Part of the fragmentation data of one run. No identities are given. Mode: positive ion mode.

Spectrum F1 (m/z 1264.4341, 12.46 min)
614.3509|100
596.3401|70
615.3538|39
597.3428|28
578.3281|11
616.3527|10
250.1259|8
598.3433|7
579.3325|5
460.2144|5

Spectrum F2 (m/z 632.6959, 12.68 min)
250.1259|100
614.3487|40
596.3387|38
278.1206|28
578.3287|27
615.3544|26
460.2138|21
354.1877|13
372.1994|13
597.3408|12

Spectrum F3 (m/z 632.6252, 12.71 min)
250.1256|100
614.3497|48
596.3383|27
578.3271|25
278.1208|21
460.2137|19
615.3524|18
442.2038|16
372.1976|16
579.3340|15

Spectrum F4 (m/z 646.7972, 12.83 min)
250.1261|100
610.3552|36
628.3657|25
592.3436|21
251.1291|21
474.2299|19
611.3575|19
278.1205|17
456.2202|13
386.2146|11

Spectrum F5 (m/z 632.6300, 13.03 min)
250.1261|100
278.1205|37
596.3385|25
251.1293|22
578.3265|22
442.2031|18
222.0938|16
354.1868|15
614.3510|13
454.2391|11

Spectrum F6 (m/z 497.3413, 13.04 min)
184.0738|100
497.3418|25
478.3291|20
313.2733|15
258.1096|12
185.0766|6
479.3327|5
401.1922|4
315.2787|3
314.2754|3

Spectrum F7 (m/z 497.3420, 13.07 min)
184.0737|100
497.3428|30
478.3282|21
258.1100|19
313.2728|15
185.0777|9
314.2746|6
479.3339|4
419.2526|4
186.0802|4

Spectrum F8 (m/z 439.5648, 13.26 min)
209.1330|100
353.2097|94
223.1494|94
421.2726|94
211.1482|92
185.1330|91
173.1328|84
197.1316|81
199.1478|79
213.1639|72

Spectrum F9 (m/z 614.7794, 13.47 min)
250.1261|100
596.3400|71
460.2141|45
597.3420|31
268.1367|23
442.2030|23
251.1289|21
461.2172|18
278.1207|16
578.3273|14

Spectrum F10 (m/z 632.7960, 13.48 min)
250.1265|100
596.3401|55
460.2149|46
614.3503|27
597.3427|25
442.2043|23
278.1209|22
268.1367|22
615.3528|15
251.1295|15

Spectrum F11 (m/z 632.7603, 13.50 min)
250.1267|100
596.3407|53
460.2149|42
614.3507|35
442.2040|23
268.1368|23
278.1211|21
597.3427|21
251.1293|17
615.3528|13

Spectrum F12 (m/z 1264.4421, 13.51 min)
614.3514|100
596.3400|43
615.3545|39
597.3428|16
616.3525|11
460.2137|5
598.3417|4
578.3275|3
617.3533|3
250.1264|3

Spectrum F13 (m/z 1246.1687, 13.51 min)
614.3510|100
615.3531|44
596.3392|23
616.3537|13
597.3404|8
617.3535|3
598.3437|3
582.3247|2
578.3304|2
460.2122|2

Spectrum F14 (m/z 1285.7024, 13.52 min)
654.3420|100
655.3447|40
614.3488|13
656.3434|11
615.3534|7
596.3378|5
651.3311|5
651.8350|4
657.3414|3
652.8388|3

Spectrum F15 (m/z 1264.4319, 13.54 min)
614.3507|100
596.3392|45
615.3531|38
597.3426|16
616.3525|10
598.3425|4
632.3602|4
460.2144|4
250.1260|3
578.3278|3

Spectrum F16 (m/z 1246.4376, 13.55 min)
614.3492|100
615.3530|40
596.3383|31
616.3467|9
597.3401|8
250.1244|7
598.3436|6
617.3530|5

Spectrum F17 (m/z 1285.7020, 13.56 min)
654.3426|100
655.3447|39
656.3418|15
614.3512|7
653.3235|7
652.3274|6

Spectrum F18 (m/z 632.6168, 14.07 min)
250.1260|100
596.3388|61
578.3281|50
597.3432|30
278.1205|28
372.1974|26
579.3319|21
460.2139|21
560.3171|20
354.1871|18

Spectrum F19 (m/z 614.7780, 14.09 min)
250.1265|100
596.3394|77
578.3270|63
597.3413|35
278.1200|30
266.1207|21
560.3153|20
372.1968|18
460.2130|18
296.1312|17

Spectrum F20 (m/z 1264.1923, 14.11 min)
596.3399|100
614.3497|65
597.3430|42
615.3527|26
598.3428|12
578.3279|11
616.3541|7
560.3180|4
579.3294|4
599.3400|3

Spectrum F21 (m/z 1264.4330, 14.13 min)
596.3399|100
614.3505|69
597.3428|41
615.3533|27
632.3614|11
598.3426|10
578.3284|10
616.3530|8
633.3633|5
250.1269|4

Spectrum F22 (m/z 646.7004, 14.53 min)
610.3557|100
250.1264|84
592.3454|52
611.3596|37
266.1196|30
368.2050|25
593.3477|24
386.2144|23
267.1262|22
574.3343|19

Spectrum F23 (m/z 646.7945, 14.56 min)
250.1260|100
610.3548|89
592.3445|80
386.2148|38
611.3578|37
574.3325|28
266.1210|26
456.2177|23
251.1294|23
474.2308|21

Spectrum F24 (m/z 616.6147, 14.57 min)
444.2202|100
250.1261|80
598.3554|64
426.2091|35
268.1367|35
445.2230|28
599.3577|20
580.3439|20
278.1207|18
427.2122|14

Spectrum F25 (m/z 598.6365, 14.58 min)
444.2190|100
250.1256|93
580.3450|34
426.2104|29
445.2218|25
278.1211|22
268.1379|20
581.3486|14
266.1226|13
398.2115|12

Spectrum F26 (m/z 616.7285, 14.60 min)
444.2197|100
250.1264|95
598.3551|78
426.2090|49
599.3585|33
445.2229|32
268.1364|31
580.3436|26
278.1206|21
251.1294|13

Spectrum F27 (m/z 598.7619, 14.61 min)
444.2202|100
250.1261|76
580.3433|49
445.2229|32
426.2088|27
268.1355|25
266.1210|25
581.3499|23
278.1201|20
544.3222|11

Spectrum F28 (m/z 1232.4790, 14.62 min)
598.3553|100
599.3582|33
444.2189|19
580.3459|17
600.3582|14
581.3467|10
445.2231|7
462.2296|5
250.1251|4
562.3352|3

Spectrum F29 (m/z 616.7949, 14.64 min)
444.2202|100
250.1261|92
598.3552|67
599.3586|39
445.2239|36
268.1370|36
426.2087|34
251.1297|23
278.1208|22
580.3446|22

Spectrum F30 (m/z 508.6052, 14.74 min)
367.3204|100
368.3237|42
339.2885|12
336.3275|8
369.3240|8

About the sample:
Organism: Sorangium cellulosum
Acquired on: maXis 4G
Preparation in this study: Culture extracts (pools of three biological replicates) and medium blank extracts; LC-MS on maXis 4G qTOF, auto-MS2 versus SPL-MS2 acquisition.
Medium: A medium
Method: SPL-MS2
Extract: culture extract
Strain: So ceGT47
Data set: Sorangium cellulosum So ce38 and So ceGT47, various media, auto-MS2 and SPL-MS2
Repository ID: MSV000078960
